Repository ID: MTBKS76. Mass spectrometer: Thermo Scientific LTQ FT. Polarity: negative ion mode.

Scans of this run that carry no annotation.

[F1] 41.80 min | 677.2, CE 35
270.9:2 299.1:1 317.1:1 353.1:2 496.9:5 498.0:2 515.0:100 516.0:27 595.1:1 631.0:2 657.2:1

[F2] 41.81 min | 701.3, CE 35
537.0:13 538.1:4 539.2:1 632.5:1 653.9:1 655.0:3 657.0:100 658.2:4

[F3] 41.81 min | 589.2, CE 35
207.0:4 269.1:1 271.1:4 286.9:100 287.9:14 304.1:7 448.9:8 453.2:1 508.3:1 529.2:1 532.1:5 540.9:1 541.7:2 542.7:4 543.8:2 544.9:3 551.3:2 570.7:1

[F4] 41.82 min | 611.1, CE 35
221.0:4 243.0:5 287.1:55 288.0:6 300.1:3 301.0:7 309.1:2 323.1:48 324.0:7 405.0:3 431.1:3 446.9:3 449.1:100 450.2:13 485.0:5 486.0:2 529.1:2 543.0:3 564.1:3 565.1:6 566.1:3 567.0:6 568.2:2 572.1:2 588.4:2 589.3:3 592.1:2 593.1:5

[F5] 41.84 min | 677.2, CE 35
299.1:1 353.1:2 497.0:6 498.0:2 515.0:100 516.0:26 596.0:1

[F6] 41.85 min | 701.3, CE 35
267.1:1 519.0:1 537.0:24 538.1:8 539.2:2 621.2:1 632.0:2 633.1:2 634.2:2 641.1:1 642.8:2 653.1:3 654.1:2 655.1:3 657.1:100 658.1:7 679.0:1 682.3:1 683.5:1

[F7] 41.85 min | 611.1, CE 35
221.1:5 243.1:5 285.0:2 286.9:47 288.0:8 300.0:3 301.0:9 302.1:2 323.1:44 324.0:6 430.9:3 447.3:3 449.0:100 450.2:25 485.1:9 527.0:3 529.2:3 530.4:2 542.6:2 550.2:2 565.0:10 565.9:4 567.0:9 589.0:4 589.7:3 591.1:2 593.2:6 593.9:2

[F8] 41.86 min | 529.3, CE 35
161.0:11 178.9:61 247.1:27 256.0:10 265.2:7 271.0:16 279.2:6 284.8:6 294.0:5 319.1:8 351.0:8 409.2:10 427.0:99 428.3:17 437.6:6 459.8:22 460.8:100 461.6:21 469.9:17 470.8:31 472.8:16 481.9:22 482.9:18 484.0:15 485.1:29 485.9:6 505.0:5 510.0:11

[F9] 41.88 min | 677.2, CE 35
353.0:2 497.0:5 498.1:1 515.0:100 516.0:26

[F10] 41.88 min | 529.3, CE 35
161.1:15 179.0:57 179.9:7 247.3:16 255.9:7 309.8:4 367.0:11 392.7:4 409.3:9 416.8:6 427.1:100 428.2:24 444.9:7 447.1:5 457.1:8 460.6:87 461.8:12 464.2:5 469.8:19 470.7:17 471.9:4 472.9:8 481.1:7 481.8:10 483.0:24 483.9:11 485.0:15 511.2:4

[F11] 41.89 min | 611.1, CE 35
176.9:2 221.1:4 243.0:8 271.0:3 272.1:2 287.0:57 288.1:8 300.8:11 323.0:43 324.1:8 431.4:3 449.1:100 450.2:19 485.0:9 486.2:6 528.0:3 530.3:2 542.9:4 544.0:2 563.2:3 565.1:8 565.9:4 567.1:11 574.0:2 588.3:3 589.2:5 591.0:2 592.9:7

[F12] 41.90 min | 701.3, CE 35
287.2:2 511.3:1 519.0:4 520.2:3 537.0:55 538.1:19 539.1:4 579.0:4 618.1:2 619.1:2 631.8:2 634.0:2 642.8:2 652.7:1 653.9:6 655.1:11 656.3:6 657.1:100 658.3:5 667.1:2 677.0:2 678.0:3 678.9:2 680.3:1 681.1:1 683.3:1 684.2:1 691.4:2

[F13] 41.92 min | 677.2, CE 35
298.9:1 353.0:2 497.0:5 498.1:1 515.0:100 516.0:23 573.2:1

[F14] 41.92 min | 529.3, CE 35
161.0:4 178.9:46 180.1:4 247.2:14 265.3:6 368.1:4 385.4:5 409.1:6 427.1:100 428.0:12 459.9:17 460.8:95 461.6:24 463.9:5 469.8:21 470.9:28 471.9:5 473.0:9 480.9:9 481.8:18 483.0:23 483.9:16 485.0:24 486.1:7 492.8:6 510.0:7 510.9:4 511.8:9

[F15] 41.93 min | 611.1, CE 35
221.0:3 271.1:11 287.1:54 288.2:8 300.0:5 301.1:24 323.0:62 324.1:5 447.0:5 449.0:100 450.1:21 451.0:3 485.1:9 485.9:4 500.5:3 527.0:6 541.3:4 542.9:6 552.0:4 564.1:7 565.1:18 566.1:6 567.1:19 587.1:7 588.1:20 589.1:6 591.2:3 593.2:3

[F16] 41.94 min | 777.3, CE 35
271.0:5 287.1:7 343.0:5 505.2:3 567.4:3 613.0:42 614.3:28 615.1:100 616.2:6 653.7:3 657.1:3 676.9:3 715.9:4 717.0:5 718.3:3 719.2:2 729.0:7 729.8:6 731.1:7 732.1:8 733.2:37 734.3:9 735.2:4 754.4:3 757.2:7 758.3:3 759.3:6 760.1:3

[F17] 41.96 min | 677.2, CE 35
299.0:1 353.1:2 497.0:5 498.0:2 515.0:100 516.1:24 657.2:1

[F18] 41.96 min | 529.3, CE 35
161.1:5 162.2:6 179.0:35 247.1:22 294.1:5 305.2:5 320.9:5 347.5:8 367.2:15 427.2:69 428.1:19 459.8:10 460.8:100 461.8:27 469.2:8 469.9:15 470.8:36 471.9:6 472.9:14 481.8:23 482.9:45 483.7:23 485.0:24 486.4:12 494.1:6 499.6:6 509.6:10 511.5:9

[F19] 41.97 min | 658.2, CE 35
271.0:20 272.0:3 386.1:5 497.0:1 590.0:4 590.9:2 592.9:4 599.3:100 610.1:2 611.1:2 612.1:2 613.2:2 615.3:2

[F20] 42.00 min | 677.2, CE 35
352.9:2 496.9:7 497.9:1 515.0:100 516.1:26

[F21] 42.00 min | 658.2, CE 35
271.0:27 272.0:4 306.1:1 326.1:1 328.2:1 386.0:4 537.1:1 590.0:5 590.8:1 592.9:2 597.3:1 599.3:100 611.0:2 611.9:2 613.2:3 635.1:1

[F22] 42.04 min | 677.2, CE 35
299.0:1 353.0:1 496.9:5 498.1:1 515.0:100 516.1:24

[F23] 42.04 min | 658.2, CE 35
271.0:29 272.0:4 306.1:3 386.1:7 449.1:1 577.5:1 589.9:1 591.0:1 592.6:1 593.3:1 599.3:100 610.4:2 611.0:2 611.9:1 613.0:4 639.1:1 640.1:2 641.0:1

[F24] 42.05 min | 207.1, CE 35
73.9:22 84.0:3 134.0:1 139.0:1 146.0:3 160.9:31 162.0:3 163.0:10 164.0:6 165.2:2 173.0:100 174.1:13 178.9:2 180.2:2 189.0:11 190.1:2 206.9:3

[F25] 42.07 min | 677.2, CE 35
299.1:1 317.0:1 353.1:2 496.9:5 497.9:1 515.0:100 516.0:23

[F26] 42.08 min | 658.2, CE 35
242.1:1 271.0:26 272.1:3 306.0:7 342.1:2 386.0:7 589.8:3 590.6:2 592.7:2 599.3:100 610.4:2 611.3:2 612.0:2 613.0:2 639.9:4 641.2:1

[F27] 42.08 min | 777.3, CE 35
271.1:3 287.1:15 343.1:4 433.0:1 505.2:2 567.3:2 595.1:2 613.2:17 615.0:100 616.0:7 677.2:3 687.0:2 694.7:2 709.0:2 716.5:2 717.5:3 729.0:2 730.0:4 731.2:6 732.1:2 733.3:23 734.3:2 735.1:1 736.3:2 739.0:2 747.2:2 757.0:2 759.2:5

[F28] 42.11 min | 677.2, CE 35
299.0:2 353.2:2 496.9:4 515.0:100 516.1:25 629.8:1

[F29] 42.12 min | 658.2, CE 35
254.1:1 271.0:22 272.1:3 306.1:9 327.9:1 342.1:2 385.9:6 589.8:4 590.8:2 592.7:2 593.3:1 599.3:100 610.6:2 613.1:3 640.0:3 641.0:1

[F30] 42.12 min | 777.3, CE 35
271.0:3 287.0:20 288.2:2 343.1:3 505.1:3 567.2:2 595.0:2 597.2:2 613.1:20 614.2:12 615.1:100 616.1:7 623.5:2 653.9:3 655.1:2 677.1:3 717.0:3 728.8:2 730.2:2 731.0:10 731.9:3 733.2:39 734.2:3 735.3:3 753.3:2 757.9:2 758.9:4 759.5:2
